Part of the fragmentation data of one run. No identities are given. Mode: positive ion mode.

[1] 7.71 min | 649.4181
strong (>30%): 335.2577 649.4161
medium (5-30%): 131.0744 336.2610 613.4098 613.9056
weak (<5%): 115.0799 117.0951 175.1372 186.1283 189.1199 233.1785 337.2610 341.1798 579.3334 614.4094 637.3911 647.4503

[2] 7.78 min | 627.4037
strong (>30%): 627.4029
weak (<5%): 87.0490 103.0446 115.0811 117.0958 157.1077 175.1373 233.1810 313.2024 361.1858 389.2549 419.2256 447.2920 477.2670 593.3519 594.3577 598.3986 598.9037

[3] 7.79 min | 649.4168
strong (>30%): 649.4166
medium (5-30%): 117.0959 335.2593
weak (<5%): 103.0440 131.0763 157.1085 175.1387 233.1806 313.2019 389.2598 405.2101 463.2552 471.3842 521.2935 579.3284 620.4081 637.3743 647.4058

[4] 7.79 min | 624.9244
strong (>30%): 117.0956 175.1369 622.0283
medium (5-30%): 99.0852 103.0432 115.0800 157.1102 186.1280 371.2394 389.2554 419.2275 477.2677 535.3078 540.0035 593.3474 598.3994 621.4146 623.0315

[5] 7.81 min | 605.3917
strong (>30%): 605.3909
weak (<5%): 87.0505 103.0445 117.0956 157.1096 161.0871 165.0943 175.1379 233.1791 313.2003 375.2026 389.2488 433.2432 491.2861 549.3260 576.3877 576.8860 603.4198

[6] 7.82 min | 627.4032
strong (>30%): 627.4028
weak (<5%): 99.0855 103.0437 117.0964 175.1370 205.1093 233.1794 245.2286 263.2403 317.1839 331.2257 335.1914 389.2538 419.2213 535.3143 593.3578 598.4005 598.9021

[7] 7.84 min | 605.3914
strong (>30%): 605.3902
weak (<5%): 81.0386 87.0500 103.0447 117.0955 165.0939 175.1373 313.1998 317.1584 331.2122 375.2002 389.2521 433.2447 491.2804 549.3268 576.3842 576.8929 603.4006

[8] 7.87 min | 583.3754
strong (>30%): 583.3763
weak (<5%): 99.0866 117.0602 117.0947 131.0762 157.1038 175.1410 233.1807 313.2025 331.1702 389.2167 447.2594 505.3020 525.3422 554.3737 554.8751 555.3796 563.3455

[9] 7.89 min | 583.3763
strong (>30%): 583.3762
weak (<5%): 108.0914 117.0608 117.0973 157.1102 175.1365 233.1758 313.2022 331.1767 371.2389 389.2161 389.2492 447.2572 505.2971 554.3762 554.8782 555.3709 563.3417

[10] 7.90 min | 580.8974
strong (>30%): 117.0959 175.1363 389.2182 447.2613 505.2948 554.3755 554.8754
medium (5-30%): 101.1012 117.0579 157.1076 233.1769 313.2026 331.1787 331.2160 389.2583 506.3038 563.3440 577.3982

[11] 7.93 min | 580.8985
strong (>30%): 117.0606 117.0964 175.1358 389.2184 447.2561 448.2657 505.2988 554.3788 554.8772 563.3455
medium (5-30%): 131.0732 157.1244 331.2089 371.2416 389.2589 564.3495 577.4100 579.3380

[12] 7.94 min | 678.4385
strong (>30%): 678.4380
medium (5-30%): 117.0956 175.1380
weak (<5%): 103.0428 115.0801 157.1270 186.1308 233.1785 347.1738 389.2523 405.2092 429.2811 579.3376 637.3752 642.4182 649.4335 649.9385 675.4589

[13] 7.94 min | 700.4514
strong (>30%): 700.4507
medium (5-30%): 117.0961
weak (<5%): 103.0442 108.0908 115.0816 157.1087 157.1286 175.1367 186.1264 233.1778 333.1560 389.2492 449.2379 507.2821 565.3199 623.3628 671.4486 681.4095

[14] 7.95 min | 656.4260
strong (>30%): 656.4250
weak (<5%): 99.0850 108.0919 117.0960 131.0759 157.1270 175.1362 186.1283 233.1800 234.1808 361.1874 371.2336 535.3145 593.3517 596.4001 620.4184 620.9183 627.4241

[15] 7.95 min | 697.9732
strong (>30%): 103.0435 117.0957 157.1262 175.1380 233.1788 333.1541 565.3247 671.4465 694.4697 694.9653
medium (5-30%): 99.0853 117.0600 186.1314 235.1215 389.2502 391.2026 447.2961 693.9664

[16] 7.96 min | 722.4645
strong (>30%): 722.4664
medium (5-30%): 117.0960 157.1088 175.1374
weak (<5%): 87.0489 115.0789 186.1259 233.1813 331.2131 371.2431 377.1818 389.2501 435.2169 493.2661 551.2985 609.3498 667.3964 686.9283

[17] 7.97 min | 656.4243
strong (>30%): 656.4247
medium (5-30%): 117.0958
weak (<5%): 87.0491 103.0444 157.1076 175.1375 186.1290 233.1795 313.1985 361.1887 389.2550 419.2289 477.2672 535.3093 593.3446 627.4228 627.9230 651.3936

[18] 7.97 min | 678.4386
strong (>30%): 678.4376
weak (<5%): 87.0493 103.0438 117.0971 157.1265 175.1368 233.1776 313.2014 347.1737 389.2528 405.2107 429.2853 463.2592 521.3005 579.3318 637.3876 649.4411 649.9309

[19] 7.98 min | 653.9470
strong (>30%): 108.0910 117.0958 157.1262 175.1379 627.9232
medium (5-30%): 87.0489 103.0448 186.1270 233.1769 255.1569 361.1815 389.2523 419.2302 477.2718 535.3117 593.3461 627.4218 651.3989

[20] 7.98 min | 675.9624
strong (>30%): 99.0866 103.0434 117.0953 175.1378 233.1767 672.4568
medium (5-30%): 87.0501 157.1087 186.1301 331.2059 347.1752 389.2501 405.2095 463.2572 579.3361 637.3736 649.4358 672.9619

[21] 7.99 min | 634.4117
strong (>30%): 634.4119
weak (<5%): 87.0502 99.0861 103.0443 115.0808 117.0962 157.1273 175.1378 233.1787 313.2018 375.2012 389.2498 433.2460 491.2871 549.3282 605.4057 605.9108 607.3759

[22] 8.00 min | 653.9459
strong (>30%): 103.0446 117.0956 175.1354 361.1869 389.2485 419.2270 593.3503 627.4250 650.9313 651.3946
medium (5-30%): 99.0866 115.0813 157.1088 157.1286 205.1101 233.1779 477.2723 652.3954

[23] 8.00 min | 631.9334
strong (>30%): 99.0854 103.0451 115.0798 117.0960 175.1350 186.1304 233.1789 375.2045 389.2581 433.2426 491.2873 549.3256 607.3680
medium (5-30%): 157.1271 313.2033 317.1592 605.4084 605.9068

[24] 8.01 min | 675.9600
strong (>30%): 117.0956 175.1369 672.4557 672.9470
medium (5-30%): 81.0377 103.0440 131.0756 233.1786 255.1541 313.2029 347.1715 405.2101 463.2502 521.3007 579.3406 637.3735 649.4366 673.4550

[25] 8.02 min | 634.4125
strong (>30%): 634.4124
medium (5-30%): 117.0958
weak (<5%): 87.0497 99.0872 103.0429 157.1258 175.1344 233.1796 313.2040 375.2001 389.2570 433.2412 447.2946 491.2871 549.3329 605.4099 605.9080 607.3619

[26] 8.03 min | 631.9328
strong (>30%): 87.0497 103.0442 117.0958 175.1367 186.1279 233.1800 375.2054 433.2410 491.2821 549.3237 605.4079 607.3726
medium (5-30%): 99.0865 115.0823 371.2447 389.2527 605.9086 629.4362

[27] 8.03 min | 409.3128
strong (>30%): 149.1014 151.0797 191.1106
medium (5-30%): 105.0770 107.0900 109.1082 113.0054 119.0909 123.0852 149.1398 152.0832 163.1191 175.1178 189.1327 192.1155 203.1805 205.1277 409.3121

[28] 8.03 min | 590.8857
strong (>30%): 554.3740 554.8784 590.8862
medium (5-30%): 117.0984 131.0740 133.0912 175.1377 301.1604 403.2360 429.2834 532.6863 532.9952 555.3792
weak (<5%): 109.1041 389.2549 470.2890 519.3184 589.3485

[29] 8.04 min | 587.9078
strong (>30%): 131.0764 554.3735 554.8762
medium (5-30%): 87.0519 117.0962 175.1382 233.1817 313.2001 331.2115 343.1668 389.2513 447.2926 449.2970 499.2978 533.3641 555.3784 563.3785 569.3055

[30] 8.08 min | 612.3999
strong (>30%): 612.3990
medium (5-30%): 583.3963
weak (<5%): 99.0864 115.0817 117.0577 117.0959 157.1069 175.1369 233.1785 331.1776 389.2146 389.2541 447.2554 505.2991 545.3724 563.3452 583.8922 584.3975

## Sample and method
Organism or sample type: Mus musculus
Mass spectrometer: impact
Run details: treatment: Trypanosoma cruzi infection (CL+Luc); extract: 50% methanol; infection phase: post; time: day 24 post-infection; material: feces; latitude and longitude as deposited: 32.84 N, 117.26 W; method: LC-MS C18 positive ESI, maXis Impact; health: Chagas disease (infected)
Keywords: Chagas, fecal, Trypanosoma cruzi
